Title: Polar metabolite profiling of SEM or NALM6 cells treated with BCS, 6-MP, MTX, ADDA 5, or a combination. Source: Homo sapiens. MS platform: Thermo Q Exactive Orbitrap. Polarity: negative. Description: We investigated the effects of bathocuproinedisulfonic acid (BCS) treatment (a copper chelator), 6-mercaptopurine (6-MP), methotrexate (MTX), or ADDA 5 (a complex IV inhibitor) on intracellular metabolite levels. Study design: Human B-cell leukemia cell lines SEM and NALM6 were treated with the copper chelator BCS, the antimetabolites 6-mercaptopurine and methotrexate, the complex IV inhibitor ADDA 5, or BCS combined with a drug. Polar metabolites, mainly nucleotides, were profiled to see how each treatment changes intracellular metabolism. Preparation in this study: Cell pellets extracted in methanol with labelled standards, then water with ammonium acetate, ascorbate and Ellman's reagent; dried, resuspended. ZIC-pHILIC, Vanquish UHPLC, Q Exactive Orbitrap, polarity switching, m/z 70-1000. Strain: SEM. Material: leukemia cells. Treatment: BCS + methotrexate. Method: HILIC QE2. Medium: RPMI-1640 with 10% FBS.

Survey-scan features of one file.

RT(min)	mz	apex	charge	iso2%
11.15	135.031	3.1e8	1	-
11.15	263.475	6.5e6	2	-
11.15	565.049	4.5e6	1	-
11.15	735.982	3.4e6	1	-
11.15	426.021	3.1e6	1	3
11.15	456.993	2.9e6	1	-
11.17	425.027	3.3e6	-	-
11.37	132.032	2.7e7	1	1
11.37	175.037	1.9e7	1	1
11.39	105.020	6.7e6	-	-
11.42	136.035	5.1e6	-	-
11.52	422.039	3.4e6	-	-
11.57	94.981	2.8e6	-	-
11.57	128.000	2.6e6	-	-
11.59	335.007	5.0e6	1	2
11.62	119.000	1.1e7	1	1
11.76	425.039	8.2e6	1	-
11.79	88.988	4.5e6	-	-
11.82	427.054	1.2e7	1	4
11.82	426.058	3.0e6	-	-
11.82	362.084	2.7e6	-	-
11.84	165.041	7.3e7	1	1
11.84	209.031	2.8e7	1	2
11.84	147.031	3.1e6	1	-
11.89	306.015	2.6e6	-	-
11.91	307.012	1.0e7	1	2
11.94	220.940	1.3e7	1	3
11.94	148.956	7.9e6	1	3
11.94	298.917	5.5e6	-	-
11.96	88.988	6.5e7	1	1
12.09	96.960	2.3e6	-	-
12.14	205.000	6.8e6	1	2
12.24	482.962	4.6e6	1	4
12.24	96.960	4.0e6	-	-
12.31	154.016	9.4e6	1	1
12.31	94.981	2.7e6	-	-
12.46	207.015	3.6e6	1	-
12.71	286.068	3.1e6	-	-
12.72	304.079	6.2e6	1	4
12.76	197.987	2.5e8	1	5
12.76	153.998	9.2e7	1	5
12.76	124.000	1.4e7	1	5
12.76	106.997	8.5e6	1	5
12.76	152.990	5.1e6	1	12
12.76	122.992	3.2e6	1	23
12.76	110.992	2.4e6	1	-
12.76	116.984	2.3e6	-	-
12.89	213.982	4.1e6	-	-
12.94	94.981	2.5e6	-	-
13.17	116.984	2.0e7	1	1
13.29	361.042	4.3e6	1	-
13.45	189.005	9.5e6	1	1
13.54	347.026	5.0e6	1	-
13.60	198.005	4.4e6	1	1
13.80	127.005	3.8e6	1	1
13.98	320.063	5.6e6	1	2
14.00	302.052	4.3e6	1	2
14.16	289.020	5.4e6	1	2
14.16	94.981	2.4e6	-	-
14.72	173.105	3.0e6	1	-
14.77	94.981	2.4e6	-	-
15.08	94.981	2.2e6	-	-
15.88	410.960	1.4e7	1	8
18.63	314.900	2.9e6	-	-
18.65	145.985	3.7e6	1	-
18.65	140.979	2.7e6	-	-
18.67	579.812	2.4e6	-	-
18.68	228.932	1.1e8	-	-
18.68	400.868	7.7e7	1	2
18.68	294.904	5.6e7	-	-
18.68	268.924	4.1e7	1	2
18.68	347.886	2.5e7	-	-
18.68	506.832	2.0e7	1	3
18.68	718.763	6.8e6	1	-
18.68	166.958	6.1e6	-	-
18.68	100.986	6.1e6	-	-
18.68	204.971	3.1e6	-	-
18.68	270.942	2.6e6	1	-
18.68	791.743	2.3e6	-	-
18.68	348.388	2.3e6	1	-
18.70	367.882	2.2e7	-	-
18.70	930.693	6.0e6	1	-
18.70	559.815	4.1e6	-	-
18.70	738.759	3.2e6	1	-
18.70	771.747	2.8e6	1	-
18.73	440.861	3.4e7	-	-
18.73	612.799	1.8e7	1	-
18.73	824.728	1.2e7	1	5
18.73	546.824	1.2e7	-	-
18.73	665.780	4.5e6	1	-
18.73	632.795	3.9e6	-	-
18.73	229.936	2.7e6	-	-
18.73	652.791	2.5e6	-	-
18.75	162.961	1.2e8	-	-
18.75	188.940	3.6e7	1	-
18.75	202.953	4.3e6	-	-
18.75	685.778	3.9e6	-	-
18.77	334.896	7.2e7	1	-
18.77	122.969	4.0e7	1	-
18.90	100.986	5.0e6	-	-
18.92	94.981	2.4e6	-	-
19.24	244.906	3.4e6	1	7
19.27	204.914	4.2e6	1	7
19.32	178.935	2.7e6	1	-
19.34	138.943	3.3e6	-	-
19.34	260.880	2.5e6	1	13
19.47	220.888	6.2e6	1	14
19.49	116.961	6.0e6	1	-
19.52	236.862	5.6e6	1	21
